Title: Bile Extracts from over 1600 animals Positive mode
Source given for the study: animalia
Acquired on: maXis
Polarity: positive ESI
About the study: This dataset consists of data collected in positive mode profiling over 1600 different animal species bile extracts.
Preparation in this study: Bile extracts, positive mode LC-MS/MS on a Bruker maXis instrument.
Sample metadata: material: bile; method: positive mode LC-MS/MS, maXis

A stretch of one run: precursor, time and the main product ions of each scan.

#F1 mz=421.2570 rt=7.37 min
mz = np.array([98.978,111.074,124.998,125.053,135.039,146.980,153.029,153.054,171.065,172.070,175.116,181.035,184.071,185.079,207.137,212.121,216.115,219.112,221.050,249.039,249.103,255.078,285.106,309.109,309.133,321.134,323.130])
i = np.array([4,4,4,8,10,7,8,10,31,4,4,4,100,7,4,4,4,4,5,4,7,4,4,4,4,7,4])

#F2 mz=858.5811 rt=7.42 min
mz = np.array([184.071,185.076,673.502,674.505,675.517,676.519,677.520,797.496,798.497,799.508,800.509,856.563,858.585])
i = np.array([100,9,18,9,27,11,3,11,9,19,9,7,16])

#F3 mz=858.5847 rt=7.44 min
mz = np.array([184.072,185.074,673.501,674.505,675.517,676.519,677.526,797.488,798.500,799.510,800.516,801.493,856.571,858.586])
i = np.array([100,6,26,13,35,14,4,17,8,24,12,4,10,20])

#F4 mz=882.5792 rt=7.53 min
mz = np.array([146.981,184.070,185.077,629.474,630.477,697.487,698.499,699.517,700.516,701.524,702.502,702.552,703.548,753.468,754.477,755.480,811.612,812.560,813.527,819.469,820.476,821.483,822.499,823.506,824.413,824.506,825.511,826.468,826.526,827.475,827.539,880.573,882.585])
i = np.array([8,100,5,5,4,12,7,26,15,18,4,8,7,9,4,4,3,7,4,4,4,12,6,24,3,13,17,3,5,5,6,5,19])

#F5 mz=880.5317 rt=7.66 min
mz = np.array([184.072,185.074,629.391,629.479,630.479,631.464,691.906,695.482,697.500,698.493,699.435,699.515,700.517,701.532,753.468,754.381,754.481,755.477,812.540,813.545,814.553,819.484,821.428,821.502,822.500,823.490,824.511,825.514])
i = np.array([100,9,3,29,15,3,3,4,6,4,3,12,4,8,38,5,13,5,35,16,5,3,4,6,4,11,5,4])

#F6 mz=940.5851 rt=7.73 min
mz = np.array([146.967,184.072,185.079,529.272,630.449,655.485,689.314,689.489,689.534,690.541,691.528,753.469,754.441,757.513,780.464,811.505,812.515,813.350,813.393,813.522,814.407,814.521,815.528,870.579,872.412,872.529,872.595,873.591,874.610,875.607,876.618,879.542,881.505,883.484,885.578,940.575])
i = np.array([5,74,10,5,5,5,5,36,71,39,6,8,7,5,5,7,8,6,8,80,5,45,12,6,5,35,100,37,10,4,5,5,8,5,5,4])

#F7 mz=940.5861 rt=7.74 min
mz = np.array([101.053,125.000,184.072,629.497,630.489,689.539,690.430,690.528,690.549,691.460,691.541,753.351,753.462,754.457,756.537,758.506,767.491,812.527,812.609,813.385,813.527,814.311,814.542,815.531,872.409,872.477,872.601,873.386,873.607,874.513,874.575,874.617,875.593,883.488,883.554,884.555])
i = np.array([4,5,100,4,6,68,8,18,23,5,9,4,5,4,5,4,4,7,6,7,90,4,31,19,6,11,91,5,46,5,6,17,6,7,6,5])

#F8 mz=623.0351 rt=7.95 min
mz = np.array([184.069,247.932,268.982,269.934,274.930,287.938,288.929,289.944,290.906,292.924,311.939,329.960,331.952,336.946,351.959,353.944,354.945,373.964,393.965,395.958,411.956,413.981,415.969,416.968,455.982,457.986,475.992,476.997,477.901,477.989,495.995,540.006,541.006,558.008,559.008,623.032])
i = np.array([20,6,6,9,6,5,7,8,9,5,8,5,16,5,14,5,9,6,15,7,6,19,19,5,16,10,24,6,6,50,5,100,14,30,5,96])

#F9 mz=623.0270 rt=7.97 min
mz = np.array([184.068,204.965,207.983,224.958,248.977,287.949,289.934,290.006,290.927,292.940,309.955,311.941,329.956,331.947,349.950,352.944,353.956,373.955,393.969,395.971,413.968,415.969,416.974,455.983,457.988,475.974,477.987,478.973,478.998,493.993,495.996,540.003,540.924,541.011,558.004,623.031])
i = np.array([14,5,4,6,4,12,13,6,8,4,5,6,6,19,6,6,5,7,32,7,24,20,7,21,11,18,53,5,7,4,4,100,5,19,28,90])

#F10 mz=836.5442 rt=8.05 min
mz = np.array([146.978,184.072,185.076,653.474,654.474,655.494,657.502,777.462,779.482,781.501,836.551])
i = np.array([6,100,5,8,4,6,13,6,3,10,3])

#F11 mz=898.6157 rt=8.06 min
mz = np.array([146.980,184.070,185.079,226.935,305.959,441.242,587.401,613.358,613.428,685.503,712.467,713.458,713.524,714.479,714.528,715.546,716.551,717.446,717.497,717.563,718.562,737.472,779.528,837.514,838.526,839.523,840.448,840.539,841.449,841.518,842.535,842.592,843.495,843.559,896.593,898.618])
i = np.array([8,100,20,6,4,4,5,5,5,5,4,11,47,8,20,56,32,5,12,26,10,5,5,22,12,31,5,18,7,12,7,5,4,7,10,26])

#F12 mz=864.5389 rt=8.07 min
mz = np.array([124.996,146.978,184.071,185.075,613.478,614.482,679.487,680.496,681.501,685.499,737.367,737.471,738.487,796.549,797.551,798.533,803.480,804.495,805.497,807.508,809.477,862.554])
i = np.array([3,5,100,5,23,9,12,6,8,3,4,22,9,27,11,3,8,7,6,3,3,5])

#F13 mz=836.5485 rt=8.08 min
mz = np.array([146.978,184.071,185.076,653.467,655.476,657.508,658.509,777.461,779.477,781.501,836.546])
i = np.array([4,100,4,8,5,20,3,6,4,12,4])

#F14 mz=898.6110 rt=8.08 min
mz = np.array([146.977,184.024,184.070,185.081,186.071,389.243,712.519,713.527,714.541,715.546,716.449,716.544,717.341,717.550,718.500,718.571,719.472,739.460,778.501,779.532,781.452,782.487,837.429,837.516,838.453,838.534,839.451,839.539,840.547,841.528,842.501,842.561,843.500,896.563,896.607,898.605])
i = np.array([6,6,100,7,5,4,5,29,12,42,4,22,4,31,10,13,5,4,6,10,5,4,5,20,7,17,5,36,16,21,5,14,5,10,11,19])

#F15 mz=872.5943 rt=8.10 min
mz = np.array([124.998,184.072,185.074,687.516,689.526,690.544,691.517,811.492,812.513,813.530,814.530])
i = np.array([3,100,4,9,14,12,4,5,3,16,6])

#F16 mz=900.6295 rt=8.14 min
mz = np.array([146.982,184.072,651.380,657.516,658.512,713.478,713.532,714.552,715.535,716.546,717.387,717.562,718.473,718.566,719.452,719.551,781.507,782.501,796.520,797.535,838.539,839.455,839.532,840.536,841.559,842.563,843.532,843.583,896.633,898.593,898.637,900.627])
i = np.array([6,49,3,7,4,4,5,4,15,9,4,100,6,43,4,8,6,7,4,4,3,3,14,10,65,33,8,13,4,4,3,47])

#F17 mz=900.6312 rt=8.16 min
mz = np.array([146.982,184.072,488.883,657.499,658.510,713.491,713.522,715.549,716.563,717.407,717.560,718.420,718.572,719.583,720.574,781.499,782.496,783.515,839.533,840.560,841.321,841.382,841.560,842.419,842.559,843.580,844.593,898.577,898.611,900.630])
i = np.array([3,57,3,9,3,5,5,17,5,6,100,3,56,11,5,12,4,3,12,14,3,3,79,4,31,15,3,4,5,53])

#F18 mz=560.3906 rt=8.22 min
mz = np.array([107.083,111.046,145.102,147.093,184.073,190.122,192.101,197.076,213.021,216.102,236.128,237.123,239.080,252.123,254.138,305.166,345.245,388.250,389.259,446.248,448.260,449.221,449.266,500.307,500.369,501.372,557.434,558.368,558.447,560.389])
i = np.array([8,5,7,5,17,12,6,11,5,10,32,5,5,6,38,7,6,6,5,7,37,10,7,10,26,13,13,20,8,100])

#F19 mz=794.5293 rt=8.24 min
mz = np.array([146.980,184.072,185.075,611.463,612.468,613.476,614.483,615.488,735.454,736.463,737.467,738.469,739.489,794.532])
i = np.array([14,52,6,100,41,30,9,10,45,20,17,5,8,18])

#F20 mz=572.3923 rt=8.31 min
mz = np.array([147.115,174.129,175.110,202.120,203.084,203.111,220.133,221.109,230.115,231.123,248.127,249.137,261.117,266.078,266.137,267.139,268.139,284.285,285.292,288.075,288.118,289.118,311.288,312.309,317.171,348.136,349.145,400.243,401.254,460.265,461.273,512.371,513.374,514.378,569.569,572.390])
i = np.array([2,3,5,17,3,5,10,3,7,3,41,6,2,2,42,9,2,2,3,2,12,2,2,2,4,7,3,22,6,33,14,19,8,3,4,100])

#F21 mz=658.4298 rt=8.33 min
mz = np.array([121.062,184.052,184.076,184.884,185.102,201.126,228.131,246.101,246.149,256.134,274.136,292.150,293.151,310.169,347.178,353.203,357.256,374.160,426.269,428.290,465.340,486.201,486.281,487.288,488.245,538.391,539.383,546.234,546.302,547.346,577.459,598.320,598.402,599.416,600.415,658.425])
i = np.array([6,9,12,7,5,8,13,5,26,15,13,48,10,17,5,5,6,12,10,5,6,5,16,11,6,6,8,9,15,5,8,8,30,6,6,100])

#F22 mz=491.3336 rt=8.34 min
mz = np.array([151.079,184.066,184.879,216.916,226.946,267.080,336.796,379.207,380.199,381.230,488.361,489.321,491.333])
i = np.array([2,5,2,4,2,8,2,37,7,5,2,2,100])

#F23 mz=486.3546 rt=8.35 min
mz = np.array([104.102,148.001,173.124,244.096,262.076,262.103,295.164,334.224,374.100,374.226,375.227,486.361])
i = np.array([6,5,6,8,7,22,6,6,6,62,21,100])

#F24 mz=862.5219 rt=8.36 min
mz = np.array([146.980,184.019,184.073,185.075,208.005,264.262,265.263,520.517,521.520,611.368,611.464,612.477,613.457,615.414,615.497,616.495,658.513,678.511,679.504,681.512,682.501,683.509,735.453,736.458,737.467,737.518,739.489,740.485,794.536,795.552,796.528,796.569,797.535,798.567,805.507,841.605])
i = np.array([10,5,100,12,5,19,8,8,4,5,51,16,9,5,14,4,6,4,4,9,6,4,48,21,9,5,9,5,42,23,9,9,8,8,4,6])

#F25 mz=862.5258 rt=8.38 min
mz = np.array([146.981,184.073,185.066,200.955,226.952,264.274,611.359,611.461,612.475,613.468,615.497,616.496,657.493,658.520,681.511,735.460,736.470,737.423,737.474,739.446,739.504,781.490,794.534,795.535,796.532,797.549,798.547,805.506,806.516])
i = np.array([10,100,3,3,6,4,4,30,9,11,7,3,6,3,8,31,14,7,7,4,8,3,24,9,7,3,11,6,3])

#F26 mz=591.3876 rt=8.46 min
mz = np.array([123.077,135.000,139.070,167.067,184.072,184.890,185.083,193.044,194.040,195.060,211.058,213.073,229.059,229.077,252.880,267.118,307.107,307.196,320.861,335.219,367.131,369.129,419.241,421.247,479.259,480.261,481.225,481.281,482.281,483.273,531.383,533.383,535.301,577.981,589.389,591.382])
i = np.array([4,4,4,5,12,4,8,10,5,4,20,26,8,9,10,6,5,6,4,6,11,4,4,8,27,13,7,7,9,4,7,9,4,4,6,100])

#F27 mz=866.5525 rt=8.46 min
mz = np.array([146.981,184.072,185.079,200.948,611.464,612.463,613.467,615.477,615.505,616.495,681.500,682.475,683.525,685.530,686.511,687.521,735.409,735.458,736.401,736.468,737.463,739.494,740.484,740.512,794.526,795.534,796.548,798.554,799.557,800.577,805.519,806.496,807.505,809.500,810.592,811.504])
i = np.array([12,100,8,7,13,16,7,18,19,7,6,5,12,5,6,11,6,11,6,10,5,25,10,11,9,6,5,25,13,5,11,5,6,5,7,5])

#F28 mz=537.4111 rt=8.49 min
mz = np.array([148.009,184.066,197.108,200.952,255.152,256.254,274.275,284.285,311.262,484.254,498.274,537.412])
i = np.array([2,2,2,17,7,4,4,4,2,2,3,100])

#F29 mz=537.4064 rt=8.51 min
mz = np.array([184.077,200.952,255.120,255.158,256.154,256.234,256.262,264.270,311.288,359.226,535.384,537.407])
i = np.array([5,23,7,23,4,4,10,6,11,3,6,100])

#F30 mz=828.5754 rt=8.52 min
mz = np.array([146.980,184.070,185.054,185.077,200.951,216.927,226.952,310.917,352.908,378.913,420.898,641.513,642.504,643.482,644.480,645.410,645.503,646.520,647.525,735.400,735.455,739.463,765.495,767.486,768.493,769.491,770.482,770.523,771.473,781.482,794.536,796.525,798.565,824.518,826.522,828.587])
i = np.array([15,100,5,7,4,5,12,3,5,4,4,9,6,14,5,5,33,15,6,5,3,4,5,6,4,18,7,7,4,4,5,4,4,4,4,6])
